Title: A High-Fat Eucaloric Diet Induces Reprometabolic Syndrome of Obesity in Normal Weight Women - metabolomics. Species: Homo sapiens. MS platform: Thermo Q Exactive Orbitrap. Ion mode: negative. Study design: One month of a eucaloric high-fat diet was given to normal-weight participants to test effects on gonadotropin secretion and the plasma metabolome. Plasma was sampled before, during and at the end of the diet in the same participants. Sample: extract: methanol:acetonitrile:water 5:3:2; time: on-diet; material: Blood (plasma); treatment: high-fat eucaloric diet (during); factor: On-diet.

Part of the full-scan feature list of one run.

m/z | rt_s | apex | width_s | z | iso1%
174.954 | 80 | 1.5e5 | 39 | - | -
158.938 | 80 | 6.4e4 | 41 | - | -
115.014 | 80 | 5.5e4 | 41 | - | -
196.902 | 80 | 3.8e4 | 41 | - | -
292.892 | 80 | 1.5e4 | 30 | - | -
125.071 | 80 | 1.2e4 | 7 | - | -
180.077 | 80 | 1.2e4 | 6 | - | -
173.957 | 81 | 1.8e5 | 39 | - | -
131.035 | 81 | 1.6e4 | 3 | - | -
116.924 | 82 | 4.2e4 | 2 | - | -
272.884 | 83 | 6.8e4 | 26 | - | -
94.982 | 83 | 2.7e4 | 5 | - | -
273.883 | 83 | 1.5e4 | 27 | - | -
194.939 | 84 | 1.4e5 | 17 | - | -
156.920 | 84 | 1.0e5 | 18 | - | -
118.941 | 84 | 3.0e4 | 17 | - | -
254.907 | 84 | 2.5e4 | 11 | - | -
136.969 | 84 | 1.8e4 | 10 | - | -
195.939 | 84 | 1.6e4 | 3 | - | -
314.928 | 84 | 1.6e4 | 9 | - | -
216.888 | 84 | 1.3e4 | 11 | - | -
196.936 | 84 | 1.2e4 | 16 | - | -
156.954 | 84 | 1.9e5 | 3 | - | -
178.902 | 84 | 9.5e4 | 3 | - | -
254.961 | 84 | 8.8e4 | 6 | - | -
138.909 | 84 | 7.4e4 | 12 | - | -
152.938 | 84 | 6.6e4 | 5 | - | -
244.875 | 84 | 4.2e4 | 3 | - | -
234.932 | 84 | 3.8e4 | 3 | - | -
116.961 | 84 | 3.1e4 | 8 | - | -
174.920 | 84 | 2.8e4 | 3 | - | -
234.898 | 84 | 2.3e4 | 4 | - | -
157.954 | 84 | 1.6e4 | 3 | - | -
236.912 | 84 | 1.4e4 | 3 | - | -
157.920 | 84 | 1.4e4 | 12 | - | -
196.869 | 84 | 1.3e4 | 2 | - | -
162.959 | 85 | 2.6e5 | 3 | - | -
100.984 | 85 | 1.7e5 | 4 | - | -
228.932 | 85 | 1.4e5 | 3 | - | -
240.945 | 85 | 1.2e5 | 4 | - | -
188.939 | 85 | 1.1e5 | 2 | - | -
198.965 | 85 | 7.5e4 | 5 | - | -
200.944 | 85 | 6.5e4 | 3 | - | -
178.962 | 85 | 6.0e4 | 4 | - | -
122.966 | 85 | 4.7e4 | 3 | - | -
180.925 | 85 | 4.4e4 | 3 | - | -
182.988 | 85 | 4.3e4 | 4 | - | -
222.927 | 85 | 4.0e4 | 3 | - | -
166.957 | 85 | 3.9e4 | 3 | - | -
220.913 | 85 | 3.2e4 | 5 | - | -
184.967 | 85 | 3.2e4 | 2 | - | -
276.943 | 85 | 3.0e4 | 3 | - | -
206.950 | 85 | 2.7e4 | 2 | - | -
109.003 | 85 | 2.5e4 | 39 | - | -
272.922 | 85 | 2.4e4 | 2 | - | -
300.912 | 85 | 2.3e4 | 5 | - | -
246.898 | 85 | 2.2e4 | 2 | - | -
106.013 | 85 | 1.9e4 | 36 | - | -
80.000 | 85 | 1.9e4 | 6 | - | -
310.936 | 85 | 1.9e4 | 2 | - | -
118.950 | 85 | 1.7e4 | 3 | - | -
286.891 | 85 | 1.4e4 | 2 | - | -
242.942 | 85 | 1.3e4 | 2 | - | -
76.957 | 85 | 1.2e4 | 3 | - | -
184.949 | 85 | 2.2e5 | 4 | - | -
204.970 | 85 | 9.1e4 | 4 | - | -
168.972 | 85 | 5.8e4 | 3 | - | -
150.961 | 85 | 5.6e4 | 3 | - | -
262.928 | 85 | 4.9e4 | 3 | - | -
144.974 | 85 | 4.9e4 | 3 | - | -
294.904 | 85 | 4.3e4 | 2 | - | -
270.943 | 85 | 4.1e4 | 3 | - | -
164.977 | 85 | 2.8e4 | 2 | - | -
334.897 | 85 | 2.6e4 | 2 | - | -
268.925 | 85 | 2.4e4 | 2 | - | -
164.956 | 85 | 1.8e4 | 5 | - | -
200.910 | 85 | 1.8e4 | 4 | - | -
182.923 | 85 | 1.5e4 | 2 | - | -
164.971 | 85 | 1.2e4 | 2 | - | -
322.894 | 85 | 1.1e4 | 2 | - | -
190.954 | 85 | 3.2e5 | 3 | - | -
256.927 | 85 | 1.1e5 | 2 | - | -
206.898 | 85 | 9.4e4 | 3 | - | -
163.967 | 85 | 4.7e4 | 5 | - | -
296.920 | 85 | 4.6e4 | 2 | - | -
252.938 | 85 | 3.9e4 | 3 | - | -
164.964 | 85 | 3.7e4 | 4 | - | -
208.921 | 85 | 3.6e4 | 3 | - | -
224.942 | 85 | 3.2e4 | 3 | - | -
308.933 | 85 | 2.5e4 | 4 | - | -
322.949 | 85 | 2.4e4 | 5 | - | -
290.915 | 85 | 1.7e4 | 2 | - | -
124.982 | 85 | 1.6e4 | 3 | - | -
400.870 | 85 | 1.5e4 | 2 | - | -
185.949 | 85 | 1.3e4 | 2 | - | -
186.946 | 85 | 1.2e4 | 2 | - | -
176.983 | 86 | 3.9e5 | 7 | 1 | 3
152.977 | 86 | 3.6e5 | 4 | - | -
258.943 | 86 | 2.2e5 | 3 | - | -
102.955 | 86 | 1.1e5 | 4 | - | -
230.955 | 86 | 1.1e5 | 4 | - | -
324.915 | 86 | 9.0e4 | 3 | - | -
272.959 | 86 | 8.2e4 | 4 | - | -
104.953 | 86 | 3.5e4 | 4 | - | -
338.930 | 86 | 3.1e4 | 3 | - | -
364.907 | 86 | 2.6e4 | 2 | - | -
230.948 | 86 | 2.4e4 | 2 | - | -
276.909 | 86 | 2.0e4 | 2 | - | -
186.929 | 86 | 1.7e4 | 2 | - | -
142.948 | 86 | 1.2e4 | 2 | - | -
286.938 | 86 | 2.8e5 | 4 | 1 | 5
220.965 | 86 | 2.0e5 | 4 | - | -
326.930 | 86 | 1.4e5 | 3 | - | -
244.971 | 86 | 8.5e4 | 4 | - | -
392.902 | 86 | 5.5e4 | 3 | - | -
274.886 | 86 | 4.4e4 | 3 | - | -
266.953 | 86 | 2.7e4 | 4 | - | -
246.891 | 86 | 2.6e4 | 2 | - | -
406.918 | 86 | 2.5e4 | 3 | - | -
330.915 | 86 | 2.5e4 | 4 | - | -
298.943 | 86 | 2.3e4 | 3 | - | -
398.903 | 86 | 2.3e4 | 2 | - | -
320.925 | 86 | 1.9e4 | 2 | - | -
432.895 | 86 | 1.7e4 | 2 | - | -
232.966 | 87 | 2.6e5 | 4 | - | -
288.953 | 87 | 2.1e5 | 4 | - | -
354.925 | 87 | 2.1e5 | 4 | - | -
422.913 | 87 | 1.1e5 | 3 | - | -
128.979 | 87 | 1.0e5 | 4 | - | -
356.941 | 87 | 8.5e4 | 4 | - | -
394.918 | 87 | 7.9e4 | 3 | - | -
184.915 | 87 | 6.0e4 | 5 | - | -
462.906 | 87 | 6.0e4 | 3 | - | -
460.890 | 87 | 3.8e4 | 2 | - | -
126.993 | 87 | 3.7e4 | 15 | - | -
424.929 | 87 | 3.2e4 | 3 | - | -
474.905 | 87 | 2.6e4 | 2 | - | -
412.919 | 87 | 2.1e4 | 2 | - | -
466.890 | 87 | 1.8e4 | 2 | - | -
334.941 | 87 | 1.8e4 | 2 | - | -
300.953 | 87 | 2.1e5 | 4 | - | -
490.900 | 87 | 7.4e4 | 3 | - | -
340.946 | 87 | 7.1e4 | 4 | - | -
408.934 | 87 | 6.1e4 | 3 | - | -
438.944 | 87 | 5.0e4 | 3 | - | -
530.892 | 87 | 3.4e4 | 2 | - | -
610.880 | 87 | 3.0e4 | 2 | - | -
528.877 | 87 | 2.8e4 | 2 | - | -
542.893 | 87 | 2.4e4 | 3 | - | -
598.880 | 87 | 2.2e4 | 2 | - | -
180.972 | 87 | 4.0e5 | 5 | - | -
316.985 | 87 | 3.8e5 | 4 | 1 | 7
302.969 | 87 | 3.0e5 | 3 | 1 | 6
234.981 | 87 | 2.6e5 | 5 | - | -
368.941 | 87 | 2.5e5 | 3 | - | -
382.957 | 87 | 1.9e5 | 4 | 1 | 9
384.972 | 87 | 1.6e5 | 3 | - | -
316.948 | 87 | 1.5e5 | 4 | - | -
370.957 | 87 | 1.4e5 | 3 | - | -
436.928 | 87 | 1.4e5 | 3 | - | -
246.981 | 87 | 1.2e5 | 5 | - | -
504.916 | 87 | 1.1e5 | 3 | - | -
218.963 | 87 | 8.8e4 | 4 | - | -
258.987 | 87 | 7.2e4 | 5 | - | -
384.936 | 87 | 6.3e4 | 3 | - | -
229.019 | 87 | 5.6e4 | 2 | - | -
476.921 | 87 | 5.4e4 | 3 | - | -
466.939 | 87 | 5.3e4 | 3 | - | -
171.002 | 87 | 5.1e4 | 9 | - | -
490.937 | 87 | 4.6e4 | 3 | - | -
157.011 | 87 | 4.2e4 | 18 | - | -
544.909 | 87 | 4.1e4 | 2 | - | -
129.975 | 87 | 3.5e4 | 3 | - | -
558.888 | 87 | 3.5e4 | 2 | - | -
612.896 | 87 | 3.3e4 | 3 | - | -
452.923 | 87 | 3.3e4 | 3 | - | -
422.949 | 87 | 3.1e4 | 4 | - | -
118.968 | 87 | 2.7e4 | 9 | - | -
624.896 | 87 | 2.7e4 | 3 | - | -
356.889 | 87 | 2.6e4 | 3 | - | -
344.931 | 87 | 2.3e4 | 3 | - | -
177.982 | 87 | 2.2e4 | 6 | - | -
678.868 | 87 | 2.2e4 | 2 | - | -
158.006 | 87 | 2.2e4 | 9 | - | -
143.991 | 87 | 2.2e4 | 9 | - | -
191.057 | 87 | 1.9e4 | 36 | - | -
140.980 | 87 | 1.9e4 | 5 | - | -
680.882 | 87 | 1.8e4 | 2 | - | -
480.906 | 87 | 1.7e4 | 2 | - | -
166.993 | 88 | 4.1e5 | 6 | 1 | 5
248.961 | 88 | 3.6e5 | 5 | 1 | 5
248.997 | 88 | 3.2e5 | 6 | 1 | 6
330.964 | 88 | 3.0e5 | 5 | 1 | 7
450.944 | 88 | 1.5e5 | 3 | - | -
314.969 | 88 | 1.4e5 | 4 | - | -
398.951 | 88 | 1.1e5 | 5 | - | -
518.931 | 88 | 1.1e5 | 3 | - | -
141.010 | 88 | 9.3e4 | 2 | - | -
480.955 | 88 | 9.1e4 | 4 | - | -
586.919 | 88 | 7.4e4 | 3 | - | -
466.975 | 88 | 6.5e4 | 4 | - | -
572.904 | 88 | 5.8e4 | 3 | - | -
452.960 | 88 | 5.8e4 | 3 | - | -
116.971 | 88 | 5.8e4 | 8 | - | -
548.942 | 88 | 4.6e4 | 3 | - | -
354.962 | 88 | 4.5e4 | 3 | - | -
654.907 | 88 | 4.5e4 | 3 | - | -
263.980 | 88 | 4.1e4 | 6 | - | -
640.891 | 88 | 3.9e4 | 2 | - | -
312.959 | 88 | 3.4e4 | 5 | - | -
116.024 | 88 | 3.1e4 | 34 | - | -
408.978 | 88 | 2.9e4 | 7 | - | -
534.926 | 88 | 2.6e4 | 3 | - | -
722.894 | 88 | 2.6e4 | 3 | - | -
199.069 | 88 | 2.3e4 | 10 | - | -
394.962 | 88 | 2.3e4 | 6 | - | -
131.035 | 88 | 2.2e4 | 4 | - | -
616.930 | 88 | 2.0e4 | 2 | - | -
277.987 | 88 | 1.5e4 | 10 | - | -
93.990 | 88 | 1.5e4 | 4 | - | -
412.967 | 88 | 1.9e5 | 5 | 1 | 10
398.988 | 88 | 1.5e5 | 5 | - | -
464.960 | 88 | 1.3e5 | 4 | - | -
532.947 | 88 | 1.1e5 | 4 | - | -
328.985 | 88 | 6.3e4 | 5 | - | -
558.924 | 88 | 3.5e4 | 3 | - | -
572.939 | 88 | 3.5e4 | 3 | - | -
630.945 | 88 | 3.5e4 | 4 | - | -
198.931 | 88 | 3.3e4 | 6 | - | -
640.927 | 88 | 3.1e4 | 2 | - | -
436.964 | 88 | 3.1e4 | 3 | - | -
626.911 | 88 | 2.9e4 | 2 | - | -
504.952 | 88 | 2.8e4 | 3 | - | -
692.883 | 88 | 2.2e4 | 2 | - | -
708.879 | 88 | 2.1e4 | 3 | - | -
534.963 | 88 | 1.7e4 | 3 | - | -
155.070 | 88 | 1.5e4 | 4 | - | -
130.050 | 88 | 1.5e4 | 4 | - | -
480.991 | 88 | 8.2e4 | 5 | - | -
600.935 | 88 | 7.3e4 | 4 | - | -
562.958 | 88 | 6.7e4 | 4 | - | -
668.922 | 88 | 5.0e4 | 3 | - | -
750.926 | 88 | 3.7e4 | 3 | - | -
331.000 | 89 | 3.5e5 | 7 | - | -
396.972 | 89 | 1.5e5 | 5 | - | -
142.995 | 89 | 8.4e4 | 9 | - | -
326.975 | 89 | 4.7e4 | 6 | - | -
476.965 | 89 | 3.4e4 | 5 | - | -
736.911 | 89 | 3.4e4 | 4 | - | -
80.024 | 89 | 2.4e4 | 9 | - | -
518.968 | 89 | 1.6e4 | 2 | - | -
141.003 | 89 | 1.5e4 | 2 | - | -
413.004 | 89 | 1.7e5 | 7 | 1 | 12
494.970 | 89 | 1.7e5 | 7 | 1 | 11
614.950 | 89 | 7.9e4 | 4 | - | -
154.996 | 89 | 1.8e4 | 6 | - | -
194.057 | 89 | 1.8e4 | 41 | - | -
94.040 | 89 | 1.8e4 | 35 | - | -
628.966 | 90 | 9.1e4 | 5 | - | -
644.962 | 90 | 4.8e4 | 5 | - | -
586.955 | 90 | 2.1e4 | 4 | - | -
480.934 | 90 | 1.7e4 | 1 | - | -
914.931 | 90 | 1.6e4 | 2 | - | -
546.963 | 90 | 1.0e5 | 5 | 1 | 16
696.954 | 90 | 6.1e4 | 6 | - | -
682.938 | 90 | 5.4e4 | 4 | - | -
778.957 | 90 | 5.0e4 | 4 | - | -
764.942 | 90 | 4.0e4 | 4 | - | -
832.929 | 90 | 3.0e4 | 2 | - | -
544.952 | 90 | 1.5e4 | 3 | - | -
100.998 | 90 | 1.6e5 | 4 | - | -
478.975 | 90 | 1.0e5 | 6 | - | -
642.982 | 90 | 8.5e4 | 5 | - | -
126.995 | 90 | 8.3e4 | 2 | - | -
710.970 | 90 | 8.0e4 | 5 | - | -
126.996 | 90 | 7.6e4 | 2 | - | -
492.991 | 90 | 6.1e4 | 7 | - | -
740.982 | 90 | 4.4e4 | 6 | - | -
427.987 | 90 | 4.1e4 | 7 | - | -
141.005 | 90 | 3.8e4 | 10 | - | -
860.959 | 90 | 3.3e4 | 6 | - | -
846.944 | 90 | 3.0e4 | 5 | - | -
654.942 | 90 | 2.5e4 | 3 | - | -
99.990 | 90 | 2.4e4 | 3 | - | -
726.964 | 90 | 2.3e4 | 3 | - | -
668.957 | 90 | 1.6e4 | 4 | - | -
332.004 | 91 | 3.0e4 | 5 | - | -
146.024 | 91 | 1.4e4 | 2 | - | -
141.010 | 91 | 2.2e5 | 3 | - | -
560.978 | 91 | 9.1e4 | 7 | - | -
141.029 | 91 | 4.7e4 | 1 | - | -
127.013 | 91 | 4.2e4 | 6 | - | -
656.997 | 91 | 3.8e4 | 6 | - | -
577.010 | 91 | 2.3e4 | 6 | - | -
121.051 | 91 | 2.3e4 | 18 | - | -
558.968 | 91 | 2.3e4 | 4 | - | -
167.057 | 91 | 2.1e4 | 5 | - | -
81.044 | 91 | 2.1e4 | 2 | - | -
158.938 | 91 | 2.0e4 | 6 | - | -
223.031 | 91 | 1.9e4 | 2 | - | -
640.972 | 91 | 1.7e4 | 2 | - | -
508.986 | 91 | 3.7e5 | 6 | 1 | 14
263.013 | 91 | 3.6e5 | 11 | 1 | 8
345.016 | 91 | 3.4e5 | 7 | 1 | 9
687.008 | 91 | 2.6e5 | 5 | 1 | 17
590.989 | 91 | 2.1e5 | 6 | 1 | 17
427.019 | 91 | 1.6e5 | 6 | - | -
672.993 | 91 | 1.6e5 | 6 | - | -
126.995 | 91 | 1.3e5 | 9 | - | -
127.005 | 91 | 1.2e5 | 13 | - | -
576.973 | 91 | 1.2e5 | 6 | - | -
769.011 | 91 | 1.1e5 | 5 | - | -
658.978 | 91 | 9.7e4 | 6 | 1 | 23
113.980 | 91 | 9.5e4 | 11 | - | -
495.007 | 91 | 9.2e4 | 7 | - | -
410.988 | 91 | 9.0e4 | 7 | - | -
574.994 | 91 | 8.3e4 | 5 | - | -
724.985 | 91 | 6.0e4 | 5 | - | -
792.973 | 91 | 5.5e4 | 5 | - | -
340.990 | 91 | 5.2e4 | 8 | - | -
806.988 | 91 | 5.1e4 | 5 | - | -
140.970 | 91 | 5.1e4 | 4 | - | -
851.014 | 91 | 4.5e4 | 5 | - | -
490.981 | 91 | 4.4e4 | 7 | - | -
141.003 | 91 | 3.6e4 | 2 | - | -
422.994 | 91 | 3.3e4 | 6 | - | -
888.991 | 91 | 3.3e4 | 4 | - | -
109.985 | 91 | 2.8e4 | 19 | - | -
756.953 | 91 | 2.6e4 | 4 | - | -
562.994 | 91 | 2.5e4 | 4 | - | -
108.005 | 91 | 2.4e4 | 12 | - | -
587.000 | 91 | 2.4e4 | 6 | - | -
594.972 | 91 | 2.2e4 | 2 | - | -
928.947 | 91 | 2.2e4 | 3 | - | -
942.962 | 91 | 2.0e4 | 4 | - | -
783.027 | 92 | 8.3e4 | 4 | - | -
68.781 | 92 | 1.9e4 | 4 | - | -
702.027 | 92 | 5.3e4 | 5 | - | -
821.004 | 92 | 2.6e4 | 3 | - | -
715.039 | 92 | 1.5e5 | 7 | - | -
606.008 | 92 | 6.7e4 | 5 | 1 | 31
509.022 | 92 | 5.9e4 | 6 | - | -
874.975 | 92 | 4.1e4 | 4 | - | -
572.984 | 93 | 3.3e4 | 6 | - | -
673.996 | 93 | 3.1e4 | 5 | - | -
524.005 | 93 | 9.7e4 | 6 | - | -
361.000 | 93 | 4.1e4 | 8 | - | -
865.029 | 93 | 3.9e4 | 4 | - | -
223.008 | 93 | 3.6e4 | 6 | - | -
739.001 | 93 | 3.5e4 | 5 | - | -
224.015 | 93 | 1.4e4 | 5 | - | -
701.024 | 93 | 2.6e5 | 5 | - | -
127.995 | 93 | 2.1e5 | 11 | - | -
442.002 | 93 | 9.5e4 | 6 | 1 | 20
82.002 | 93 | 7.2e4 | 10 | - | -
375.015 | 93 | 7.0e4 | 7 | - | -
754.997 | 93 | 6.8e4 | 5 | - | -
836.999 | 93 | 4.5e4 | 5 | - | -
211.008 | 93 | 3.5e4 | 12 | - | -
290.991 | 93 | 3.0e4 | 7 | - | -
852.972 | 93 | 2.7e4 | 5 | - | -
68.781 | 93 | 2.0e4 | 3 | - | -
165.041 | 93 | 2.0e4 | 6 | - | -
67.224 | 93 | 1.6e4 | 2 | - | -
633.036 | 94 | 3.0e5 | 6 | 1 | 20
124.000 | 94 | 1.1e5 | 8 | - | -
185.017 | 94 | 5.8e4 | 8 | - | -
141.060 | 94 | 5.2e4 | 6 | - | -
504.997 | 94 | 4.7e4 | 7 | - | -
797.042 | 94 | 4.5e4 | 4 | - | -
808.946 | 94 | 3.8e4 | 5 | - | -
716.043 | 94 | 3.6e4 | 3 | - | -
904.965 | 94 | 2.0e4 | 2 | - | -
785.989 | 94 | 2.0e4 | 2 | - | -
306.019 | 94 | 2.0e4 | 7 | - | -
151.012 | 94 | 1.8e4 | 3 | - | -
70.338 | 94 | 1.4e4 | 2 | - | -
141.010 | 94 | 2.9e5 | 6 | - | -
141.023 | 94 | 1.3e5 | 10 | - | -
225.024 | 94 | 7.5e4 | 8 | - | -
140.970 | 94 | 6.5e4 | 9 | - | -
142.011 | 94 | 5.8e4 | 14 | - | -
127.006 | 94 | 4.8e4 | 12 | - | -
182.012 | 94 | 3.7e4 | 11 | - | -
223.031 | 94 | 3.3e4 | 4 | - | -
292.003 | 94 | 3.0e4 | 9 | - | -
525.963 | 94 | 2.9e4 | 3 | - | -
139.014 | 94 | 2.0e4 | 1 | - | -
156.066 | 94 | 1.9e4 | 5 | - | -
126.055 | 94 | 2.2e4 | 5 | - | -
209.999 | 94 | 2.1e4 | 11 | - | -
634.994 | 96 | 4.1e5 | 3 | 1 | 18
620.979 | 96 | 3.2e5 | 4 | 1 | 17
649.010 | 96 | 2.8e5 | 3 | 1 | 20
568.965 | 96 | 2.5e5 | 5 | - | -
716.998 | 96 | 2.1e5 | 3 | 1 | 23
702.982 | 96 | 2.0e5 | 3 | 1 | 20
100.998 | 96 | 2.0e5 | 2 | - | -
524.960 | 96 | 1.9e5 | 5 | - | -
442.957 | 96 | 1.7e5 | 5 | - | -
